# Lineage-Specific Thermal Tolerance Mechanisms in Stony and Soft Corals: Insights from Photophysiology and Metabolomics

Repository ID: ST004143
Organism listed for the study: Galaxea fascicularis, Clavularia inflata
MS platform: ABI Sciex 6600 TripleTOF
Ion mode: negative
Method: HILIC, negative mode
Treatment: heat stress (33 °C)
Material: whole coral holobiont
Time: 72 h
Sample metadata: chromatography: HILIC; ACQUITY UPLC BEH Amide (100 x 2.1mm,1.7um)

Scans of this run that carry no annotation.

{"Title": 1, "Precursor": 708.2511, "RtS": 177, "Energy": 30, "ions": [[146.8656, 999], [310.0394, 135], [620.2589, 143], [622.2500, 215], [622.2850, 80], [655.1443, 65], [656.2328, 320], [658.2321, 541], [671.4949, 379], [671.5206, 685]]}

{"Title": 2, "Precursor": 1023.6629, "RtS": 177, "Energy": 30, "ions": [[462.2976, 999], [1023.6573, 210]]}

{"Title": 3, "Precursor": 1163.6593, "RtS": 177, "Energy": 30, "ions": [[546.3367, 458], [552.2735, 105], [552.3175, 250], [596.3327, 999], [596.3931, 137], [600.3533, 137], [602.2900, 722], [602.3105, 480], [1113.6881, 299], [1163.6724, 687]]}

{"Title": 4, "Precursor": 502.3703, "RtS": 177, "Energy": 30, "ions": [[72.9918, 54], [196.0319, 47], [218.1019, 150], [236.1116, 91], [283.2652, 999], [284.2478, 57], [321.2402, 166], [328.2315, 138], [464.3129, 528], [502.3676, 199]]}

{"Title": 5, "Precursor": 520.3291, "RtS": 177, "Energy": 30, "ions": [[218.1047, 128], [257.2272, 146], [301.2160, 999], [462.2917, 236], [484.1537, 41], [520.3303, 64]]}

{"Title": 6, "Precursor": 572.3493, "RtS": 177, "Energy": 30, "ions": [[218.1039, 51], [257.2253, 107], [301.2160, 999], [303.2204, 113], [520.3254, 345], [522.3339, 92]]}

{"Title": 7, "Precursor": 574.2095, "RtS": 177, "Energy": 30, "ions": [[213.9373, 75], [218.1035, 94], [301.2145, 155], [303.2253, 197], [522.3332, 273], [522.3494, 117], [530.3010, 69], [536.2094, 59], [538.2394, 999], [574.2072, 194]]}

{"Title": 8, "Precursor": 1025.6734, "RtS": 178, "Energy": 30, "ions": [[462.2993, 50], [464.3126, 999], [1025.6887, 177]]}

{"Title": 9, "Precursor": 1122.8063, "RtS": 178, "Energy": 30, "ions": [[464.3077, 42], [657.4953, 999], [658.4858, 68]]}

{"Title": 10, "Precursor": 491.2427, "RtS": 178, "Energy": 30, "ions": [[140.0098, 954], [142.9748, 445], [196.0332, 999], [197.0358, 566], [248.9827, 392], [250.9812, 393], [294.2903, 745], [303.9647, 433], [430.2920, 772], [447.2119, 393]]}

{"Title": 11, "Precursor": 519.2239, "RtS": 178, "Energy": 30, "ions": [[127.0547, 120], [142.9723, 191], [164.0698, 68], [195.9750, 186], [248.9850, 210], [303.9794, 185], [467.3258, 861], [467.3441, 660], [475.2173, 348], [519.2252, 999]]}

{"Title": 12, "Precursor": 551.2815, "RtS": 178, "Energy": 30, "ions": [[113.0279, 80], [249.0583, 98], [280.2378, 59], [281.2495, 134], [282.2440, 75], [282.2644, 89], [301.2177, 100], [501.3463, 79], [501.3689, 219], [551.2891, 999]]}

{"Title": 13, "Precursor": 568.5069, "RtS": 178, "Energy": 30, "ions": [[142.9715, 101], [275.1959, 373], [494.3638, 999], [532.3190, 454]]}

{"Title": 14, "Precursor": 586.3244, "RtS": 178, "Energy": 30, "ions": [[309.2762, 61], [311.3011, 199], [315.2264, 87], [500.3617, 91], [534.3498, 167], [536.3677, 999], [536.3986, 300], [548.2729, 88], [550.2691, 115], [550.2934, 129]]}

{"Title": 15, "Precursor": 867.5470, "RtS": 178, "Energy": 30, "ions": [[867.4106, 75], [867.4882, 320], [867.5352, 999], [867.5641, 471]]}

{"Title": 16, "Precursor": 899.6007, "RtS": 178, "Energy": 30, "ions": [[436.2808, 727], [462.3102, 999]]}

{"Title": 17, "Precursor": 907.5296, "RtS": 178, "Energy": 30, "ions": [[907.5323, 999], [907.6000, 14]]}

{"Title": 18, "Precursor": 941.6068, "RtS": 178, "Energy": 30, "ions": [[462.2856, 6], [462.3018, 23], [835.3817, 16], [872.7110, 5], [941.6091, 999]]}

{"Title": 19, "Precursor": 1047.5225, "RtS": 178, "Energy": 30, "ions": [[941.6030, 99], [1009.5273, 44], [1009.5710, 58], [1011.5290, 66], [1011.5695, 36], [1047.5201, 999]]}

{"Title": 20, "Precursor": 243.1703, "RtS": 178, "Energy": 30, "ions": [[130.0929, 999]]}

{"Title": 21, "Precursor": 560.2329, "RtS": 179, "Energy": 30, "ions": [[283.2599, 94], [508.3353, 132], [522.2592, 443], [524.2570, 999]]}

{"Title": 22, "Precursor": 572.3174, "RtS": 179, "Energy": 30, "ions": [[218.1035, 110], [236.1143, 47], [257.2257, 88], [301.2150, 999], [302.2181, 42], [303.2216, 130], [520.3270, 755], [522.3359, 124]]}

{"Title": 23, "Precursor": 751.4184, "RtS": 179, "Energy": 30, "ions": [[715.4390, 999], [751.4166, 311]]}

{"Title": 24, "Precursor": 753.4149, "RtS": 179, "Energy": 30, "ions": [[715.4526, 550], [717.4432, 999], [753.4219, 532]]}

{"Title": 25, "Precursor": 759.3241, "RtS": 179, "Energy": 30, "ions": [[717.4497, 6], [759.3280, 999]]}

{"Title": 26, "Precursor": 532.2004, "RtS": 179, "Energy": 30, "ions": [[197.9573, 49], [199.9522, 56], [255.2326, 373], [256.2422, 41], [480.3114, 296], [494.2293, 532], [496.2286, 999]]}

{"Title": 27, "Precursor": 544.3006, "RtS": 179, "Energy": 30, "ions": [[218.1042, 62], [275.2012, 999], [494.3143, 162], [494.3577, 832]]}

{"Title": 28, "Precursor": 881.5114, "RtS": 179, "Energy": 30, "ions": [[391.2226, 5], [881.5184, 999]]}

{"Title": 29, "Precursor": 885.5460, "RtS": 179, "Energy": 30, "ions": [[448.2912, 5], [881.5282, 42], [882.7219, 5], [885.5506, 999]]}

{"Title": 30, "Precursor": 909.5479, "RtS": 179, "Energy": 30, "ions": [[241.0075, 5], [885.5370, 18], [909.5521, 999]]}

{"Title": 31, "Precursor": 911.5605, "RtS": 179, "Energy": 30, "ions": [[908.6642, 11], [911.5668, 999]]}

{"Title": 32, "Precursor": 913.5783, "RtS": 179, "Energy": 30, "ions": [[913.5827, 999]]}

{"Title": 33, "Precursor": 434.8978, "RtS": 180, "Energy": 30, "ions": [[140.9734, 999], [142.9824, 402], [193.9763, 937], [248.9783, 531], [318.8890, 601], [362.8939, 641]]}

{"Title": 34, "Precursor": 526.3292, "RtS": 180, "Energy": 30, "ions": [[218.1024, 99], [255.2323, 664], [256.2353, 57], [329.2415, 67], [474.3424, 999], [476.3435, 76]]}

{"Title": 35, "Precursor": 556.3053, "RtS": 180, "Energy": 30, "ions": [[243.2133, 41], [279.2334, 53], [281.2472, 114], [287.1973, 78], [504.3004, 70], [506.3163, 255], [520.2439, 999]]}

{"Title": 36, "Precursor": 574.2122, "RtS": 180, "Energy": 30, "ions": [[213.9323, 64], [269.9582, 40], [522.3394, 91], [530.3047, 43], [536.2105, 58], [538.2344, 999], [538.2921, 45], [574.2051, 84]]}

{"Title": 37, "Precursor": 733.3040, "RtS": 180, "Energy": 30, "ions": [[311.2794, 6], [437.4753, 17], [536.3769, 18], [733.3077, 999]]}

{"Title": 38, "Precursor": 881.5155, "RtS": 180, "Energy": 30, "ions": [[391.2258, 9], [733.3007, 8], [733.3198, 5], [881.5119, 999]]}

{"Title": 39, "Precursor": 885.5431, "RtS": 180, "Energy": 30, "ions": [[255.2340, 9], [881.5005, 9], [881.5289, 8], [882.7346, 13], [885.5505, 999]]}

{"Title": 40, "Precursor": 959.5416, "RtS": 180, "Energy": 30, "ions": [[436.2859, 126], [464.3115, 151], [903.4910, 30], [919.9588, 20], [921.5297, 24], [921.5765, 46], [923.5535, 170], [923.5759, 264], [923.6196, 78], [959.5540, 999]]}

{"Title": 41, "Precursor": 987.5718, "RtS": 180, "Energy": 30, "ions": [[436.2784, 55], [464.3088, 251], [464.3426, 37], [926.5187, 55], [949.5811, 37], [951.5523, 44], [951.5999, 544], [959.5052, 47], [959.5674, 63], [987.5828, 999]]}

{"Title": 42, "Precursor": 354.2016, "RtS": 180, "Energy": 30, "ions": [[171.0854, 999], [180.1066, 769], [182.0822, 258], [222.9395, 570], [223.1728, 285], [223.9449, 286], [225.2565, 645], [225.8537, 287], [226.0635, 431], [227.0059, 216]]}

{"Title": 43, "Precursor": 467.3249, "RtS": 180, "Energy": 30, "ions": [[196.0342, 45], [267.2682, 42], [403.2619, 45], [464.3163, 999], [467.3221, 537]]}

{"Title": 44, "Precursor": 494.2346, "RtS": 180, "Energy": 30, "ions": [[197.9578, 68], [218.1012, 68], [275.2043, 118], [436.2795, 999], [494.2315, 214]]}

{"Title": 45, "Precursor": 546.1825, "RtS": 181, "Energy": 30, "ions": [[154.8985, 115], [218.1054, 122], [275.2015, 999], [276.2067, 97], [277.2165, 881], [494.3098, 267], [494.3595, 619], [496.3283, 336], [510.2015, 637], [546.1814, 108]]}

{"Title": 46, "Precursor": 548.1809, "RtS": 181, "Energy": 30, "ions": [[154.8928, 160], [218.0970, 169], [236.1128, 148], [277.2122, 549], [279.2307, 345], [474.3400, 599], [496.3316, 225], [498.3441, 307], [510.1970, 528], [512.1999, 999]]}

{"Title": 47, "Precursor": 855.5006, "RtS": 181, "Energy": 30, "ions": [[301.2199, 25], [855.4969, 999]]}

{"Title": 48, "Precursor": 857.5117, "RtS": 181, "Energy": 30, "ions": [[855.4915, 27], [855.5120, 31], [857.5096, 999]]}

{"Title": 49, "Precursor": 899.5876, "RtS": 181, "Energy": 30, "ions": [[436.2785, 999], [462.3019, 779]]}

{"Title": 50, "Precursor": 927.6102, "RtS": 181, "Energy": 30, "ions": [[436.2772, 60], [437.2906, 57], [462.2975, 999], [464.3073, 911], [899.5415, 81]]}

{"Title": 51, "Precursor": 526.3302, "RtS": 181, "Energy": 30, "ions": [[218.1019, 149], [255.2315, 680], [474.3393, 999], [476.3471, 99]]}

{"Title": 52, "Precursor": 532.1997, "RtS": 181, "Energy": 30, "ions": [[255.2315, 545], [480.3016, 346], [494.2265, 448], [496.2259, 999]]}

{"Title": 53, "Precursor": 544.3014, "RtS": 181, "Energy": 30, "ions": [[218.1015, 43], [275.2007, 999], [494.3110, 218], [494.3554, 671], [508.2455, 56]]}

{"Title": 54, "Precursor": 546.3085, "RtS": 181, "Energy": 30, "ions": [[218.1012, 103], [236.1094, 69], [275.2022, 999], [277.2134, 383], [485.1268, 60], [494.3084, 361], [494.3587, 643], [496.3266, 232], [508.2461, 105], [510.2030, 935]]}

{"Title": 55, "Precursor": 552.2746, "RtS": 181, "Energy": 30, "ions": [[224.0623, 53], [242.0809, 78], [275.1996, 264], [277.2146, 999], [327.2311, 197], [472.2388, 51], [500.2802, 250], [502.2830, 448], [502.3073, 158], [502.3669, 119]]}

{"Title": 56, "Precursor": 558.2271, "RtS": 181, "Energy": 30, "ions": [[283.2635, 392], [508.3397, 999], [522.2529, 274]]}

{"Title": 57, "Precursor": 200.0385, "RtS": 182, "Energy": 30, "ions": [[65.8417, 999]]}

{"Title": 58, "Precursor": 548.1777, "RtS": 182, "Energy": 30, "ions": [[156.8937, 122], [213.9321, 172], [255.2330, 409], [474.3413, 839], [487.1214, 215], [496.3274, 181], [496.3601, 127], [510.2056, 743], [512.2004, 999], [548.1719, 143]]}

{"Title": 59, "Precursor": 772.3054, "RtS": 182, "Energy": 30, "ions": [[536.3803, 216], [609.0005, 69], [706.2952, 131], [706.3221, 999], [706.3481, 297], [718.3253, 75], [736.3087, 126], [736.3387, 771], [736.4300, 51], [772.3131, 104]]}

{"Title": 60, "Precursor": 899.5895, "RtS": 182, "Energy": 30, "ions": [[436.2830, 639], [462.2975, 999]]}
